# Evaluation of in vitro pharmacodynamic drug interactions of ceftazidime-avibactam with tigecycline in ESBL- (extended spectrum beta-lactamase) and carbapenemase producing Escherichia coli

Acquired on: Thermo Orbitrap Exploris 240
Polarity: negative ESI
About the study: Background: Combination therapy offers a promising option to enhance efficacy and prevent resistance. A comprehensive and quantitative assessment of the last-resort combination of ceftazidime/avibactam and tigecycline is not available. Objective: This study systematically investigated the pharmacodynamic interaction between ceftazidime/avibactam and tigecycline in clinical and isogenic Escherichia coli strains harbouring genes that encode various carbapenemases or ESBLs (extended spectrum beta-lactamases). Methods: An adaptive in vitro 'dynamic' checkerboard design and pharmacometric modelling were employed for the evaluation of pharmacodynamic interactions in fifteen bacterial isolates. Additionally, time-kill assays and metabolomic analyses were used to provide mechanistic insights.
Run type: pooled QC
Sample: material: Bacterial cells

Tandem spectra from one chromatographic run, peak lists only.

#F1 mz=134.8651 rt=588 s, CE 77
41.4149 4%; 48.7933 3%; 53.0112 3%; 53.1770 3%; 54.8133 3%;
57.6705 3%; 86.5930 3%; 123.9047 3%; 134.8656 100%

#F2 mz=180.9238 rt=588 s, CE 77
61.5263 16%; 61.7898 17%; 82.3708 17%; 83.0254 100%; 135.7162 19%;
147.9146 17%; 162.6619 17%

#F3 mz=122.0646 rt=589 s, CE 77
61.9885 46%; 76.0316 100%; 122.0648 20%

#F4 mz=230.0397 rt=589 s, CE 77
50.0984 7%; 61.9885 100%; 63.4187 6%; 69.3572 6%; 81.8234 6%;
95.2306 7%; 114.3901 7%; 127.0512 11%; 130.6979 7%; 145.0616 14%;
201.4097 7%

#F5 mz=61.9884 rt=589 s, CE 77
45.9935 6%; 61.9885 100%

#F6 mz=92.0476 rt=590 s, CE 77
65.0145 16%; 67.0850 8%; 92.0478 100%

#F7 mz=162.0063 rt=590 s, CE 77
41.7014 17%; 59.2857 15%; 61.9884 100%; 96.9182 15%

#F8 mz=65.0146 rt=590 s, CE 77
60.5109 6%; 65.0147 100%

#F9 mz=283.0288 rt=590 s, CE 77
59.0139 100%; 138.1288 26%; 201.0256 39%

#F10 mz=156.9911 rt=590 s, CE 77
59.0139 100%; 112.9228 5%

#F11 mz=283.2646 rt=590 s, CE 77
59.0141 47%; 156.8608 16%; 201.0262 24%; 212.7868 17%; 237.0651 15%;
283.2623 100%

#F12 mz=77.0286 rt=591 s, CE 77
69.6131 2%; 77.0286 100%

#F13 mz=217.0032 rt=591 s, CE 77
49.1230 4%; 59.0140 100%; 79.8478 4%; 89.4784 5%; 121.7126 5%;
131.2261 4%; 174.9924 23%; 217.0036 11%

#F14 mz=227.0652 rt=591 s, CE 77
72.9258 14%; 127.0518 51%; 145.0619 100%

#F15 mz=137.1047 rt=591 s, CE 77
78.9966 10%; 85.3882 9%; 111.7692 9%; 133.6040 10%; 137.1048 100%

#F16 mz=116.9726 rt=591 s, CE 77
44.7953 26%; 45.6696 25%; 47.4573 23%; 59.0140 39%; 99.9264 100%

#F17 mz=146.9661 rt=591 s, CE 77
45.9935 3%; 61.9885 100%

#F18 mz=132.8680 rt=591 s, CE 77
42.7471 3%; 44.5391 3%; 85.2602 3%; 91.8659 3%; 132.8682 100%

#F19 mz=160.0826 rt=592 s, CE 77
74.0158 24%; 98.0628 68%; 125.8676 21%; 143.0565 37%; 160.0822 100%

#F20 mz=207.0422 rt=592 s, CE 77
48.9853 8%; 61.9884 100%; 122.0647 11%; 185.0391 9%

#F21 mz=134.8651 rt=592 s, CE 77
40.4267 2%; 47.3656 2%; 55.3708 2%; 134.8657 100%

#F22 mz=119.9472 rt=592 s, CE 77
61.9885 100%; 70.0951 4%; 101.9914 5%

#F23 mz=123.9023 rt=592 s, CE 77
56.0102 5%; 57.0761 6%; 123.9022 100%

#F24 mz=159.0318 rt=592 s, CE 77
43.9530 16%; 59.0141 52%; 77.0286 99%; 99.9261 35%; 114.9498 24%;
116.9290 100%

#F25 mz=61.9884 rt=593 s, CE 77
45.9935 6%; 61.9885 100%

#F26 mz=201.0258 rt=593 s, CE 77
57.8433 2%; 59.0139 100%; 75.3219 2%; 80.2681 2%; 157.0357 7%;
158.6757 2%; 201.0255 4%

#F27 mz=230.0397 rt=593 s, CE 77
61.9884 100%; 127.0519 4%; 145.0619 20%; 198.1094 3%

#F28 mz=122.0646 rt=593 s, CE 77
61.9884 59%; 76.0316 100%; 102.8748 9%; 122.0645 19%

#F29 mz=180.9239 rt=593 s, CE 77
48.3011 20%; 70.1753 20%; 71.7335 18%; 83.0251 100%; 137.2870 20%;
149.4292 21%; 157.3947 18%

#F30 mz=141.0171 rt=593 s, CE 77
59.0139 100%
